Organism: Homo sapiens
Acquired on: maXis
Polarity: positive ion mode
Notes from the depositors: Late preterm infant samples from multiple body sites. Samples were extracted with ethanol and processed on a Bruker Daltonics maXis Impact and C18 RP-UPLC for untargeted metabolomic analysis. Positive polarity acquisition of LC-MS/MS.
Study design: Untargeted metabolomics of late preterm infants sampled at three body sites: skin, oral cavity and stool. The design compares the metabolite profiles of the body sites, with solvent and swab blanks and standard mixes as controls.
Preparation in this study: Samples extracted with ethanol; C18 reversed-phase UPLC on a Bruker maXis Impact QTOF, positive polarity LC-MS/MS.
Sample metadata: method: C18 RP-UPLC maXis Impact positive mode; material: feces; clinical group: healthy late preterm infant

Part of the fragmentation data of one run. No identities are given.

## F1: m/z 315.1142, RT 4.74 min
105.0309 ... 30
149.0556 ... 100
150.0600 ... 7
225.0479 ... 5
241.0795 ... 2
295.1244 ... 11
296.1292 ... 2

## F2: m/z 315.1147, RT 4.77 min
105.0313 ... 32
106.0342 ... 2
149.0559 ... 100
150.0601 ... 10
295.1248 ... 4

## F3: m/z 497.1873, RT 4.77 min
117.0670 ... 6
157.0974 ... 3
175.1073 ... 8
257.1076 ... 4
259.0870 ... 16
260.0896 ... 3
261.0442 ... 3
261.1032 ... 100
262.1056 ... 12
317.1268 ... 7
377.1463 ... 13
378.1505 ... 3
437.1654 ... 20
497.1853 ... 25

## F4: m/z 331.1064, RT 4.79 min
81.0682 ... 4
95.0464 ... 3
95.0818 ... 4
97.0619 ... 3
105.0315 ... 41
106.0344 ... 4
111.0782 ... 3
121.0974 ... 3
123.0754 ... 3
133.0981 ... 3
141.0870 ... 3
149.0555 ... 100
150.0603 ... 13
331.1055 ... 42

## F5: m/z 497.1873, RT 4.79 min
117.0669 ... 7
133.0976 ... 4
157.0964 ... 5
175.1063 ... 8
235.1269 ... 5
259.0872 ... 100
260.0903 ... 17
261.1031 ... 92
262.1054 ... 8
317.1274 ... 9
377.1460 ... 15
437.1660 ... 24
438.1698 ... 7
497.1862 ... 27

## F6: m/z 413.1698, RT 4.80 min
83.0821 ... 13
97.0985 ... 46
105.0315 ... 12
107.0838 ... 18
125.0930 ... 100
135.0786 ... 17
149.0555 ... 70
153.0876 ... 15
171.0969 ... 34
175.1073 ... 17
189.1065 ... 47
227.1214 ... 35
235.1277 ... 13
261.1020 ... 15

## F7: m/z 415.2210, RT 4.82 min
81.0696 ... 8
83.0842 ... 22
97.0990 ... 67
107.0831 ... 22
125.0928 ... 100
126.0961 ... 12
135.0755 ... 9
149.0544 ... 12
153.0875 ... 11
171.0972 ... 46
189.1071 ... 52
227.1213 ... 36
261.1025 ... 13
415.2200 ... 37

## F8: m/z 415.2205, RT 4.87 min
83.0841 ... 19
93.0676 ... 5
97.0989 ... 56
107.0824 ... 15
125.0928 ... 100
126.0965 ... 8
135.0770 ... 9
153.0872 ... 10
171.0969 ... 28
189.1067 ... 40
227.1204 ... 51
228.1252 ... 8
261.1021 ... 6
415.2206 ... 30

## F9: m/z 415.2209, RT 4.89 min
83.0835 ... 19
97.0990 ... 66
107.0825 ... 19
125.0927 ... 100
126.0963 ... 5
135.0759 ... 11
143.0997 ... 6
153.0872 ... 9
171.0975 ... 30
189.1069 ... 44
227.1215 ... 45
228.1247 ... 7
261.1008 ... 7
415.2210 ... 25

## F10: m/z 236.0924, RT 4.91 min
77.0373 ... 6
97.0987 ... 5
105.0317 ... 100
107.0817 ... 5
153.0185 ... 6
163.0701 ... 21
171.0297 ... 12
183.0315 ... 7
189.0372 ... 19
199.0617 ... 5
201.0373 ... 6
207.0509 ... 7
215.0536 ... 5
227.0515 ... 27

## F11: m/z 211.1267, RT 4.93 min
77.0360 ... 5
81.0334 ... 4
81.0672 ... 2
83.0462 ... 4
91.0511 ... 6
93.0677 ... 4
95.0468 ... 14
95.0845 ... 3
105.0030 ... 3
105.0311 ... 100
106.0344 ... 7
133.0952 ... 3
149.0561 ... 55
150.0580 ... 4

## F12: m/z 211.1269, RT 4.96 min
77.0376 ... 5
83.0485 ... 3
91.0515 ... 4
95.0468 ... 13
105.0313 ... 100
105.0673 ... 4
106.0360 ... 11
149.0555 ... 51
150.0594 ... 6

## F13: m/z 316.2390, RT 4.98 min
85.0267 ... 60
86.0286 ... 2
95.0478 ... 2
105.0309 ... 46
106.0339 ... 4
144.0977 ... 10
149.0556 ... 100
150.0580 ... 13
155.1381 ... 4
257.1674 ... 9
316.2402 ... 17

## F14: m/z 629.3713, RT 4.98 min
141.0135 ... 11
255.2043 ... 5
260.1054 ... 5
345.1338 ... 19
363.2934 ... 8
381.3040 ... 100
382.3082 ... 26
383.3089 ... 5
399.3144 ... 31
400.3195 ... 9
417.3264 ... 7
557.3336 ... 9
558.3335 ... 4
575.3403 ... 8

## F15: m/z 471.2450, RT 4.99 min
125.0927 ... 22
135.1126 ... 10
153.1234 ... 10
163.1099 ... 12
171.0959 ... 7
181.1165 ... 12
191.1033 ... 9
209.1123 ... 11
227.1233 ... 19
233.0725 ... 28
245.0579 ... 9
261.1025 ... 100
262.1073 ... 16
471.2455 ... 17

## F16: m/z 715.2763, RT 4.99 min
177.0480 ... 4
297.1143 ... 24
298.1186 ... 6
299.1312 ... 4
385.1710 ... 3
387.1918 ... 4
403.1614 ... 3
583.2391 ... 100
584.2411 ... 36
585.2435 ... 4
653.2595 ... 3
713.2791 ... 6
713.3735 ... 3
715.2750 ... 7

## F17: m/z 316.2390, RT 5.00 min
85.0265 ... 45
105.0306 ... 44
106.0338 ... 4
144.0988 ... 5
145.1000 ... 2
149.0553 ... 100
150.0587 ... 12
155.1384 ... 3
257.1672 ... 4
316.2397 ... 12

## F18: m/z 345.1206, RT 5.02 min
93.0678 ... 7
105.0306 ... 100
106.0342 ... 7
121.0959 ... 8
123.0782 ... 7
135.0393 ... 8
139.1069 ... 6
149.0572 ... 8
155.1040 ... 7
163.0705 ... 76
164.0752 ... 11
179.0659 ... 13
193.1164 ... 6
345.1224 ... 18

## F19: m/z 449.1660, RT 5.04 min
125.0928 ... 8
139.1072 ... 4
189.1086 ... 3
203.1218 ... 3
227.1218 ... 3
241.1367 ... 3
245.1321 ... 4
259.1461 ... 8
333.0863 ... 18
411.2285 ... 3
446.2346 ... 7
447.2231 ... 9
447.2548 ... 6
449.1649 ... 100

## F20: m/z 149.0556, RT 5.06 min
77.0384 ... 29
78.0424 ... 3
95.0466 ... 25
105.0328 ... 100
106.0388 ... 6
149.0551 ... 19

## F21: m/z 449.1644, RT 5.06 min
125.0921 ... 5
139.1077 ... 6
189.1066 ... 4
203.1221 ... 5
227.1216 ... 6
241.1340 ... 6
245.1305 ... 5
259.1471 ... 7
333.0843 ... 21
334.0891 ... 3
446.2346 ... 7
447.2246 ... 7
447.2598 ... 3
449.1654 ... 100

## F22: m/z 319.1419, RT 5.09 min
91.0525 ... 6
105.0298 ... 13
107.0467 ... 7
133.0623 ... 6
149.0555 ... 10
150.0575 ... 6
151.0607 ... 7
155.0800 ... 6
159.1124 ... 7
196.0675 ... 10
197.0040 ... 6
197.1081 ... 25
211.0704 ... 10
319.1431 ... 100

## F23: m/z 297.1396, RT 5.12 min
91.0522 ... 21
107.0461 ... 60
119.0458 ... 18
120.0536 ... 36
129.0652 ... 27
131.0812 ... 12
133.0610 ... 46
135.0395 ... 47
137.0564 ... 16
144.0892 ... 15
147.0403 ... 14
225.0840 ... 100
226.0885 ... 15
227.0991 ... 12

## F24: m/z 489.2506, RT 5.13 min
97.0993 ... 8
109.1002 ... 8
125.0914 ... 11
133.0983 ... 11
149.0555 ... 9
161.0899 ... 9
179.1013 ... 8
227.1203 ... 35
245.1327 ... 14
261.1031 ... 9
299.1432 ... 9
319.1256 ... 34
431.2513 ... 10
489.2507 ... 100

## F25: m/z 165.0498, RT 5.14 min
65.0383 ... 3
77.0363 ... 4
84.9582 ... 5
93.0681 ... 2
95.0465 ... 9
105.0308 ... 36
111.0408 ... 7
121.0257 ... 100
122.0280 ... 11
165.0490 ... 15

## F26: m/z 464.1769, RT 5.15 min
89.0585 ... 3
105.0303 ... 14
145.0953 ... 3
149.0193 ... 26
149.0556 ... 100
150.0600 ... 9
193.0795 ... 6
227.1216 ... 3
233.0709 ... 4
241.1370 ... 2
381.0825 ... 3
461.2387 ... 5

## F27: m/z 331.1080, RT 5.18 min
81.0688 ... 3
85.0262 ... 2
95.0845 ... 3
105.0310 ... 37
121.0247 ... 50
121.0975 ... 3
122.0287 ... 3
125.0929 ... 3
133.0961 ... 2
149.0556 ... 100
149.0904 ... 2
150.0579 ... 11
165.0497 ... 50
166.0543 ... 4

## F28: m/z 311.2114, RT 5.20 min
81.0696 ... 15
93.0676 ... 12
105.0303 ... 52
107.0478 ... 9
107.0820 ... 13
109.0981 ... 11
119.0808 ... 12
121.0964 ... 10
133.0975 ... 11
149.0555 ... 100
149.0896 ... 9
177.1239 ... 11
309.1172 ... 18
309.1941 ... 12

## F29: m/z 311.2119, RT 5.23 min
81.0681 ... 11
91.0522 ... 9
95.0826 ... 6
105.0303 ... 48
105.0690 ... 7
119.0819 ... 7
121.0971 ... 6
137.0928 ... 6
149.0559 ... 100
149.0928 ... 9
165.0885 ... 6
167.1028 ... 6
215.0160 ... 7
309.1266 ... 7

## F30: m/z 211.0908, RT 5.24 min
77.0391 ... 3
79.0533 ... 3
95.0467 ... 13
105.0311 ... 100
106.0324 ... 6
149.0553 ... 56
150.0573 ... 6
152.0552 ... 3

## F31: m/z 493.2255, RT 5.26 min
109.0983 ... 9
119.0825 ... 11
123.0773 ... 11
125.0941 ... 14
149.0567 ... 10
153.0865 ... 9
249.1014 ... 50
303.1890 ... 9
305.1301 ... 16
490.2601 ... 11
491.2141 ... 11
491.2457 ... 25
491.2823 ... 33
493.2246 ... 100

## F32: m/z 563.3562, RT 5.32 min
125.0927 ... 4
171.0960 ... 4
189.1062 ... 4
227.1207 ... 15
245.1286 ... 4
261.0983 ... 3
323.1699 ... 3
337.0931 ... 3
351.2021 ... 2
373.1755 ... 5
397.2085 ... 3
415.2168 ... 4
561.3220 ... 12
563.3571 ... 100

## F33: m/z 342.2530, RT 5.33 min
85.0265 ... 100
86.0290 ... 7
95.0838 ... 6
105.0302 ... 64
106.0346 ... 7
121.0995 ... 7
144.0974 ... 17
163.0706 ... 54
163.1430 ... 15
164.0743 ... 7
181.1530 ... 11
283.1854 ... 11
284.1861 ... 6
342.2535 ... 45

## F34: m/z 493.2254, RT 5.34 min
109.0970 ... 5
121.0975 ... 5
125.0943 ... 9
137.0928 ... 4
161.1335 ... 4
167.0639 ... 4
217.1564 ... 5
233.0729 ... 5
249.1013 ... 7
305.1250 ... 4
309.1325 ... 4
490.2751 ... 6
491.2491 ... 21
493.2253 ... 100

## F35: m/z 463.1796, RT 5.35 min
105.0310 ... 1
109.0967 ... 1
145.0970 ... 2
147.0741 ... 1
149.0563 ... 1
177.1228 ... 1
189.1575 ... 1
215.0120 ... 1
233.0689 ... 3
347.0995 ... 19
348.0996 ... 3
461.2374 ... 4
461.2761 ... 2
463.1792 ... 100

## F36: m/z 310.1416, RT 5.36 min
105.0663 ... 24
107.0462 ... 40
130.0373 ... 27
131.0449 ... 24
133.0606 ... 44
137.0552 ... 59
147.0392 ... 100
161.0546 ... 31
162.0623 ... 97
179.0788 ... 23
207.0743 ... 46
229.0786 ... 24
235.0679 ... 88
236.0721 ... 26

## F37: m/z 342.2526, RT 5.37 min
85.0260 ... 42
95.0816 ... 6
105.0302 ... 100
106.0334 ... 8
135.0755 ... 5
144.0981 ... 12
149.0513 ... 6
163.0703 ... 96
163.1421 ... 8
164.0765 ... 12
191.1019 ... 6
197.0025 ... 6
215.0197 ... 9
342.2529 ... 16

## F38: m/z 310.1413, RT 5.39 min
105.0668 ... 27
107.0458 ... 52
119.0460 ... 24
130.0375 ... 29
131.0452 ... 26
133.0598 ... 55
137.0550 ... 55
147.0392 ... 100
162.0623 ... 86
179.0784 ... 28
207.0735 ... 42
229.0789 ... 23
235.0670 ... 97
267.0916 ... 25

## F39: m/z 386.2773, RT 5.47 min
67.0536 ... 5
81.0680 ... 14
83.0837 ... 11
85.0266 ... 4
95.0825 ... 71
96.0867 ... 6
97.0981 ... 9
109.0978 ... 56
123.1135 ... 16
144.0971 ... 18
165.1576 ... 29
183.1679 ... 36
327.2082 ... 6
386.2772 ... 100

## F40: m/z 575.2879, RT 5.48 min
125.0930 ... 13
171.0972 ... 10
189.1073 ... 23
213.1065 ... 13
227.1205 ... 50
261.1009 ... 62
262.1057 ... 12
335.0791 ... 13
337.0939 ... 100
338.0993 ... 21
365.1247 ... 19
369.1807 ... 10
387.1875 ... 14
557.2750 ... 9

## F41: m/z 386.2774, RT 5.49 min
67.0526 ... 10
81.0677 ... 22
83.0858 ... 8
85.0256 ... 18
95.0826 ... 78
97.0971 ... 11
105.0663 ... 9
109.0986 ... 81
110.1008 ... 14
123.1129 ... 21
144.0985 ... 21
165.1579 ... 33
183.1671 ... 46
386.2768 ... 100

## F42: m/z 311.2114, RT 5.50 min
91.0517 ... 8
93.0672 ... 10
95.0833 ... 6
105.0305 ... 48
109.0983 ... 8
119.0456 ... 8
119.0834 ... 6
131.0811 ... 6
133.0978 ... 6
145.0940 ... 6
147.0392 ... 11
149.0549 ... 100
151.1075 ... 6
293.2015 ... 6

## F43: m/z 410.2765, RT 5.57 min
81.0688 ... 8
91.0530 ... 12
93.0671 ... 9
95.0836 ... 9
107.0832 ... 9
109.0985 ... 33
119.0812 ... 22
121.0973 ... 12
133.0971 ... 31
144.0971 ... 19
163.1430 ... 9
189.1576 ... 48
207.1688 ... 16
410.2767 ... 100

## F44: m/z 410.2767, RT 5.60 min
85.0264 ... 26
93.0672 ... 15
95.0825 ... 11
97.0634 ... 11
107.0825 ... 15
109.0984 ... 28
119.0830 ... 21
121.0966 ... 14
133.0974 ... 19
144.0973 ... 19
163.1428 ... 18
189.1580 ... 33
207.1657 ... 12
410.2767 ... 100

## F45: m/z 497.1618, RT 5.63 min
93.0656 ... 1
133.0957 ... 2
149.0538 ... 2
159.1144 ... 3
191.1010 ... 2
233.0693 ... 10
234.0743 ... 1
261.0982 ... 8
262.1042 ... 2
263.0682 ... 1
381.0815 ... 10
382.0860 ... 3
495.2794 ... 3
497.1612 ... 100

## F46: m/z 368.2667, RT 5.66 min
81.0680 ... 8
85.0262 ... 100
86.0299 ... 8
95.0833 ... 7
107.0449 ... 10
123.1129 ... 8
133.0978 ... 7
144.0965 ... 20
147.1105 ... 7
189.1578 ... 14
307.1058 ... 21
316.1122 ... 23
325.1164 ... 12
368.2678 ... 71

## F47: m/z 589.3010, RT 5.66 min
125.0920 ... 14
189.1059 ... 19
213.1054 ... 21
223.0675 ... 30
224.0747 ... 16
225.0836 ... 14
227.1203 ... 51
383.1949 ... 21
398.1733 ... 26
399.1462 ... 19
401.2040 ... 30
415.2182 ... 14
575.2593 ... 100
576.2650 ... 16

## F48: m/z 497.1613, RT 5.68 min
157.0795 ... 1
233.0704 ... 36
234.0740 ... 5
235.0766 ... 1
261.1006 ... 2
277.0624 ... 1
305.0886 ... 1
375.1315 ... 1
381.0813 ... 32
382.0863 ... 8
383.0849 ... 1
497.1619 ... 100

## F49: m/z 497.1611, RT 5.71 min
105.0308 ... 1
129.0479 ... 5
157.0789 ... 1
233.0703 ... 25
234.0725 ... 3
261.1005 ... 4
277.0597 ... 17
278.0599 ... 3
305.0895 ... 1
375.1297 ... 2
381.0815 ... 25
382.0844 ... 4
495.2331 ... 1
497.1606 ... 100

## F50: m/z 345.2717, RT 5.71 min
85.0262 ... 100
86.0293 ... 5
105.0305 ... 21
109.0981 ... 3
133.0242 ... 3
144.0964 ... 14
147.1126 ... 3
149.0542 ... 4
163.0702 ... 23
165.1222 ... 3
183.1698 ... 6
285.1977 ... 14
286.1980 ... 3
345.2713 ... 11

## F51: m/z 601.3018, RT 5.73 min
125.0915 ... 9
153.0870 ... 6
189.1053 ... 10
211.0884 ... 6
227.1206 ... 22
261.1005 ... 14
365.1245 ... 31
397.2086 ... 7
409.2066 ... 10
410.2125 ... 13
413.2036 ... 17
438.2022 ... 6
598.3068 ... 100
599.3138 ... 30

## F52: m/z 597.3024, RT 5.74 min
125.0906 ... 3
189.1058 ... 4
211.0880 ... 5
227.1192 ... 5
385.1653 ... 2
387.2242 ... 4
409.2044 ... 18
410.2093 ... 5
437.2007 ... 9
559.2552 ... 2
576.2643 ... 3
577.2712 ... 3
595.3232 ... 15
597.3027 ... 100

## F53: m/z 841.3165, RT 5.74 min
279.1649 ... 5
280.1669 ... 2
339.1831 ... 5
340.1853 ... 2
399.2065 ... 2
601.2425 ... 3
661.2629 ... 6
662.2642 ... 2
721.2795 ... 13
722.2811 ... 5
781.2969 ... 29
782.3025 ... 12
783.2997 ... 4
841.3175 ... 100

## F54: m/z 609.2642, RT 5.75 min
211.0684 ... 27
223.0665 ... 26
279.1295 ... 35
295.1221 ... 35
425.1686 ... 32
503.2035 ... 45
557.2520 ... 31
571.2284 ... 31
573.2424 ... 70
574.2449 ... 33
575.2613 ... 43
589.2379 ... 100
590.2416 ... 47
591.2495 ... 29

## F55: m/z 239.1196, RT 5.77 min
95.0458 ... 10
105.0305 ... 100
106.0341 ... 4
163.0702 ... 27

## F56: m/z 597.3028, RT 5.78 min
107.0461 ... 13
187.1044 ... 9
189.1057 ... 8
211.0862 ... 9
223.0686 ... 8
227.1196 ... 16
337.0902 ... 9
389.1506 ... 8
409.2073 ... 21
437.1996 ... 8
576.2576 ... 9
594.3055 ... 8
595.3228 ... 77
597.3060 ... 100

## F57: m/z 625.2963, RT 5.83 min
211.0865 ... 8
227.1189 ... 5
393.9551 ... 3
415.2179 ... 3
437.1984 ... 29
438.2019 ... 6
475.9779 ... 3
477.9734 ... 5
539.9869 ... 13
540.9874 ... 3
557.9961 ... 5
622.0064 ... 100
623.0094 ... 28
625.2964 ... 98

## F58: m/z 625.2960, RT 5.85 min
211.0861 ... 5
227.1199 ... 3
393.9576 ... 2
437.1988 ... 14
438.1990 ... 3
455.9720 ... 2
475.9750 ... 3
477.9713 ... 6
539.9860 ... 12
557.9960 ... 4
622.0059 ... 100
623.0087 ... 27
625.2957 ... 49

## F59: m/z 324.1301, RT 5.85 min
81.0670 ... 13
105.0668 ... 14
123.1136 ... 27
133.0599 ... 35
151.0705 ... 40
155.0257 ... 32
161.0547 ... 49
176.0759 ... 100
177.0818 ... 41
189.0843 ... 19
197.0064 ... 13
202.0914 ... 14
215.0170 ... 15
245.0618 ... 20

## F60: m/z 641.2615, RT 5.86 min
151.0705 ... 15
189.1053 ... 17
227.1206 ... 66
228.1243 ... 14
245.0577 ... 17
263.0692 ... 23
335.2074 ... 33
337.0928 ... 40
453.1624 ... 87
454.1661 ... 19
471.1736 ... 41
472.1740 ... 14
639.3148 ... 22
641.2606 ... 100

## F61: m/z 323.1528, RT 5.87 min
105.0668 ... 14
107.0449 ... 16
133.0596 ... 43
146.0671 ... 11
147.0743 ... 12
151.0702 ... 54
161.0540 ... 72
162.0576 ... 11
175.0689 ... 13
176.0769 ... 100
177.0833 ... 28
189.0851 ... 14
281.1054 ... 11
323.1552 ... 13

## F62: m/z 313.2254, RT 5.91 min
81.0669 ... 5
95.0819 ... 6
105.0299 ... 36
105.0678 ... 5
107.0825 ... 6
119.0810 ... 7
121.0967 ... 4
147.1113 ... 8
149.0547 ... 100
150.0585 ... 5
151.1080 ... 4
179.1366 ... 13
277.2057 ... 6
295.2167 ... 11

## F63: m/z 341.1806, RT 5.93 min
95.0823 ... 5
105.0301 ... 89
109.0968 ... 5
123.0761 ... 4
123.1140 ... 4
133.0588 ... 3
135.0741 ... 3
163.0698 ... 100
215.0161 ... 4
215.0533 ... 3
217.0651 ... 3
269.1271 ... 5
285.1180 ... 4
341.1800 ... 30

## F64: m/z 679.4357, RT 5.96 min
335.2098 ... 7
337.0918 ... 30
338.0968 ... 4
363.1091 ... 4
365.1235 ... 52
365.1755 ... 4
365.2162 ... 6
366.1275 ... 14
367.1983 ... 18
368.2011 ... 4
677.2888 ... 4
677.3342 ... 3
677.4178 ... 4
679.4366 ... 100

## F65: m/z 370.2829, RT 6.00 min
85.0263 ... 15
95.0838 ... 3
105.0302 ... 17
107.0821 ... 4
123.0765 ... 7
133.0961 ... 4
149.0551 ... 100
311.2104 ... 3
370.2805 ... 8

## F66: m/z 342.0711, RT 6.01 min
95.0462 ... 8
105.0305 ... 100
106.0334 ... 6
149.0547 ... 66
150.0583 ... 6
150.9793 ... 21
163.0698 ... 8
168.9895 ... 9
194.9679 ... 5
195.0047 ... 9
212.9778 ... 18
238.9923 ... 21
265.0038 ... 6
283.0169 ... 23

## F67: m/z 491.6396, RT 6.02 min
105.0303 ... 39
149.0549 ... 59
150.0583 ... 6
178.9957 ... 4
197.0056 ... 7
215.0156 ... 10
267.0453 ... 6
285.0551 ... 8
334.0855 ... 100
335.0887 ... 13
371.0684 ... 12
389.0782 ... 9
475.0910 ... 28
476.0940 ... 8

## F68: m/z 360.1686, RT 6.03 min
105.0304 ... 33
106.0327 ... 2
149.0550 ... 100
150.0590 ... 11
201.1425 ... 5
217.1371 ... 3

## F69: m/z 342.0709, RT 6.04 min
95.0473 ... 6
105.0304 ... 100
106.0336 ... 7
149.0548 ... 65
150.0576 ... 7
150.9793 ... 18
163.0704 ... 6
168.9887 ... 8
176.9945 ... 5
195.0042 ... 11
212.9774 ... 20
230.9875 ... 6
238.9921 ... 21
283.0173 ... 23

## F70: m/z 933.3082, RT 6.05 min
469.0315 ... 9
619.2039 ... 100
620.2069 ... 35
621.2062 ... 11
622.2049 ... 2
637.2132 ... 10
638.2162 ... 4

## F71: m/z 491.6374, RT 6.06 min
105.0300 ... 50
149.0544 ... 75
150.0577 ... 7
178.9955 ... 5
197.0053 ... 9
215.0150 ... 14
267.0438 ... 7
285.0538 ... 11
334.0843 ... 100
335.0872 ... 13
371.0667 ... 14
389.0764 ... 10
475.0891 ... 33
476.0923 ... 10

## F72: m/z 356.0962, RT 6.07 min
105.0300 ... 45
106.0336 ... 3
149.0544 ... 100
150.0578 ... 4
178.9953 ... 4
197.0054 ... 7
215.0152 ... 12
267.0447 ... 2
285.0534 ... 4
311.0677 ... 5

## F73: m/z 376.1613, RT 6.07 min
105.0299 ... 22
149.0545 ... 100
150.0577 ... 10

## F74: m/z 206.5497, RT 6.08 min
77.0362 ... 14
95.0453 ... 14
105.0306 ... 100
105.0658 ... 3
106.0345 ... 8
116.9967 ... 7
150.9778 ... 13
160.9836 ... 17
168.9892 ... 11
178.9952 ... 49
179.9978 ... 4
183.9967 ... 4
197.0052 ... 74

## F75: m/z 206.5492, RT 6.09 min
77.0352 ... 13
95.0452 ... 24
105.0300 ... 100
106.0335 ... 6
116.9960 ... 5
150.9780 ... 14
160.9850 ... 19
168.9902 ... 9
178.9951 ... 44
179.9981 ... 6
183.9933 ... 4
197.0045 ... 71
198.0076 ... 5
202.0070 ... 4

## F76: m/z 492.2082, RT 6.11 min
105.0296 ... 39
149.0540 ... 63
150.0570 ... 5
184.0661 ... 4
197.0041 ... 6
215.0143 ... 11
267.0429 ... 6
285.0535 ... 9
334.0835 ... 100
335.0873 ... 11
371.0658 ... 14
389.0759 ... 9
475.0880 ... 28
476.0915 ... 7

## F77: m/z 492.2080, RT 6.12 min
105.0299 ... 38
149.0539 ... 63
150.0574 ... 6
184.0664 ... 4
197.0043 ... 7
215.0140 ... 9
267.0444 ... 6
285.0536 ... 8
334.0840 ... 100
335.0858 ... 11
371.0667 ... 12
389.0771 ... 8
475.0887 ... 27
476.0912 ... 7

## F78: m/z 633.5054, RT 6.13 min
97.0976 ... 5
105.0293 ... 5
149.0543 ... 100
150.0566 ... 9
245.2166 ... 6
263.2261 ... 7
281.2371 ... 10
282.2425 ... 3
299.2470 ... 7
319.1747 ... 3
334.0852 ... 9
337.0911 ... 17
338.0935 ... 4
466.1722 ... 3

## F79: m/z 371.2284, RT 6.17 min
83.0826 ... 21
97.0984 ... 72
105.0297 ... 39
107.0813 ... 25
109.0962 ... 24
125.0911 ... 100
149.0546 ... 85
171.0955 ... 36
189.1048 ... 30
227.0505 ... 24
245.0599 ... 52
263.0715 ... 44
369.2462 ... 16
371.2299 ... 31

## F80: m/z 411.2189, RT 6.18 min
93.0673 ... 10
95.0814 ... 8
105.0296 ... 13
107.0837 ... 6
109.0956 ... 9
149.0538 ... 11
169.0940 ... 5
173.0931 ... 5
215.0120 ... 10
409.2376 ... 5
411.2181 ... 100

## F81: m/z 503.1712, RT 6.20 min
99.0406 ... 3
105.0298 ... 14
149.0542 ... 100
150.0575 ... 11
193.0779 ... 6
282.0714 ... 4

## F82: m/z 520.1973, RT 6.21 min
99.0401 ... 3
105.0299 ... 12
149.0540 ... 100
150.0583 ... 9
184.0665 ... 5
193.0784 ... 8
337.1117 ... 4

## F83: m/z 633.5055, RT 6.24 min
141.1220 ... 12
149.0539 ... 65
155.1378 ... 23
189.1037 ... 12
245.2172 ... 21
253.2416 ... 15
263.2259 ... 34
279.2191 ... 27
281.2368 ... 73
282.2403 ... 14
299.2459 ... 100
300.2491 ... 22
337.0903 ... 20
631.2440 ... 16

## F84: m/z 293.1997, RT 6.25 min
93.0662 ... 7
95.0457 ... 29
95.0824 ... 7
107.0448 ... 8
107.0822 ... 8
109.0607 ... 6
121.0593 ... 9
149.0904 ... 10
151.1061 ... 38
177.1213 ... 7
179.1392 ... 7
197.0057 ... 9
291.1813 ... 6
293.1992 ... 100

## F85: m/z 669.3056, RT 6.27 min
233.0628 ... 31
247.0749 ... 14
337.0909 ... 100
338.0974 ... 30
353.1822 ... 13
355.1999 ... 26
369.1819 ... 18
371.1945 ... 38
373.2117 ... 97
374.2153 ... 16
391.2220 ... 38
511.1450 ... 33
667.2890 ... 12
669.3028 ... 22

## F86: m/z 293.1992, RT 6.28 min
81.0314 ... 8
91.0517 ... 8
95.0458 ... 31
121.0599 ... 7
129.0643 ... 24
131.0790 ... 14
144.0897 ... 10
149.0896 ... 12
151.1055 ... 100
152.1089 ... 9
165.1225 ... 10
197.0049 ... 10
215.0137 ... 8
293.1990 ... 67

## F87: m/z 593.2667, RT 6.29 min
123.0394 ... 19
133.0600 ... 18
187.1041 ... 22
223.0661 ... 21
263.1320 ... 21
277.1110 ... 19
279.1268 ... 42
295.1216 ... 22
395.1857 ... 28
409.1996 ... 24
559.2617 ... 100
560.2639 ... 27
575.2573 ... 32
577.2708 ... 19

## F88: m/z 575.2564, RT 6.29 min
107.0454 ... 15
133.0590 ... 17
187.1049 ... 33
223.0647 ... 17
261.0984 ... 59
277.1116 ... 13
279.1269 ... 20
295.1230 ... 12
337.0911 ... 100
338.0944 ... 16
398.1709 ... 13
557.2451 ... 13
559.2615 ... 22
575.2571 ... 42

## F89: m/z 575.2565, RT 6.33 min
107.0460 ... 17
133.0598 ... 19
147.0732 ... 13
187.1044 ... 18
223.0673 ... 13
239.0610 ... 11
261.0995 ... 61
277.1117 ... 16
295.1204 ... 13
313.2622 ... 14
337.0916 ... 100
338.0953 ... 23
557.2487 ... 13
575.2566 ... 38

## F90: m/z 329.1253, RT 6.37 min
91.0501 ... 3
105.0294 ... 30
106.0334 ... 2
119.0445 ... 53
120.0464 ... 4
149.0539 ... 100
150.0571 ... 5
163.0690 ... 74
164.0725 ... 8

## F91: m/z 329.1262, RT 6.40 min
105.0298 ... 28
109.0624 ... 2
119.0440 ... 38
120.0468 ... 2
128.1016 ... 5
149.0539 ... 100
150.0561 ... 5
163.0692 ... 44
164.0741 ... 3
